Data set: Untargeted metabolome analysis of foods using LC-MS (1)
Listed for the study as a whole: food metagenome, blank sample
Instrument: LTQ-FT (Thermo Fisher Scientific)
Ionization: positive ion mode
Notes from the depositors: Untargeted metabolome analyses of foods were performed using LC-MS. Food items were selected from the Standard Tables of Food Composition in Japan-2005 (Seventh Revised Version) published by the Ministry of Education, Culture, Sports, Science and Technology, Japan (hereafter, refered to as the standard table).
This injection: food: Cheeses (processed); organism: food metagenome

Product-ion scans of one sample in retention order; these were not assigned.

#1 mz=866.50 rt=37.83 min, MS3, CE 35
Ion m/z,rel_int [%]
339.144,6
369.303,14
396.178,13
399.157,6
424.599,5
425.350,13
453.344,7
482.373,6
498.247,18
509.248,7
510.242,31
525.373,29
581.222,29
593.477,7
609.344,53
622.275,8
627.332,7
630.531,5
638.301,17
640.411,9
676.466,13
709.689,7
720.295,5
737.373,37
749.729,5
751.376,10
753.403,18
767.292,5
769.107,5
793.221,9
818.612,10
820.559,10
821.326,8
830.481,9
838.402,84
848.557,100

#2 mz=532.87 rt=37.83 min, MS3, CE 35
Ion m/z,rel_int [%]
175.000,3
288.168,10
324.144,18
333.469,3
362.712,6
371.159,10
383.307,5
385.323,4
393.412,2
401.430,20
414.067,3
419.306,38
427.815,34
428.485,13
438.277,3
439.624,3
480.400,2
481.551,4
482.568,7
496.078,2
497.285,6
498.510,13
515.490,24
519.303,2
524.148,100
525.112,5

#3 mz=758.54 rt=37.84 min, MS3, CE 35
Ion m/z,rel_int [%]
244.068,6
278.731,4
339.204,6
340.226,4
341.187,3
342.007,3
358.219,12
424.195,4
425.988,4
435.238,6
443.646,3
454.146,8
463.613,4
465.177,4
471.244,20
497.331,10
498.497,6
515.499,97
523.414,6
549.294,7
550.066,3
556.352,5
567.318,10
584.534,7
611.469,5
627.351,7
680.450,4
681.209,3
689.442,3
706.229,5
714.723,3
723.366,20
724.470,9
740.992,17
741.632,100
742.550,7

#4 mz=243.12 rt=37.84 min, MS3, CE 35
Ion m/z,rel_int [%]
85.988,2
132.060,14
197.026,100
215.153,24
224.966,80

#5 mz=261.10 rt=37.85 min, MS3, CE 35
Ion m/z,rel_int [%]
243.125,100

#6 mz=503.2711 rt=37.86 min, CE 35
Ion m/z,rel_int [%]
197.127,12
215.207,3
225.045,6
243.084,100
261.083,72
354.163,2
372.191,83
390.301,4
457.339,6
485.210,49

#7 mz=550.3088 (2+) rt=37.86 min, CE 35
Ion m/z,rel_int [%]
175.132,7
211.015,4
229.052,7
288.329,23
324.126,8
379.883,8
401.442,8
427.764,19
436.392,40
437.609,3
438.307,6
515.415,37
524.162,15
532.884,100
534.124,3
541.275,11
567.466,25
568.405,3
585.254,4
626.586,3
644.479,33
681.421,6
740.668,3
741.485,10
758.490,49
759.501,6
777.452,6
794.485,42
795.476,11
812.408,3
871.577,36
872.670,6
890.237,10
907.378,38
908.502,9
925.444,6

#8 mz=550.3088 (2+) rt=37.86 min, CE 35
Ion m/z,rel_int [%]
175.078,13
228.049,5
229.148,8
288.299,30
324.091,10
401.369,15
419.054,10
427.950,25
436.470,63
438.088,15
515.436,52
516.523,7
524.174,13
532.758,100
533.450,42
541.389,35
567.320,30
568.371,12
644.467,37
645.556,15
681.203,8
741.574,18
742.486,5
758.539,58
759.542,20
777.419,8
794.418,58
795.432,29
812.406,8
871.641,41
872.615,18
890.411,5
891.295,6
907.376,54
908.340,26
925.471,6

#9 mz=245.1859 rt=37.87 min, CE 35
Ion m/z,rel_int [%]
85.972,100
131.991,22
199.144,60
227.111,52

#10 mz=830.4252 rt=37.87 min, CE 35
Ion m/z,rel_int [%]
357.120,8
358.264,8
438.264,9
439.241,3
454.338,4
455.355,4
456.255,5
471.261,8
472.265,15
489.208,25
540.286,4
550.271,9
567.372,68
568.243,27
585.230,65
602.368,43
647.361,3
654.398,4
664.272,7
665.246,18
681.300,24
682.296,78
683.285,10
698.714,5
699.358,37
700.441,9
767.202,4
768.365,4
777.385,7
778.398,20
785.438,9
794.645,42
795.414,57
796.343,64
812.340,58
813.354,100

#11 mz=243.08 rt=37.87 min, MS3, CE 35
Ion m/z,rel_int [%]
131.963,11
197.137,100
215.087,30
225.036,67

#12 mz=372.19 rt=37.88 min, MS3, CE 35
Ion m/z,rel_int [%]
215.038,15
225.078,3
243.058,100
259.085,3
326.097,5
344.201,7
354.280,6
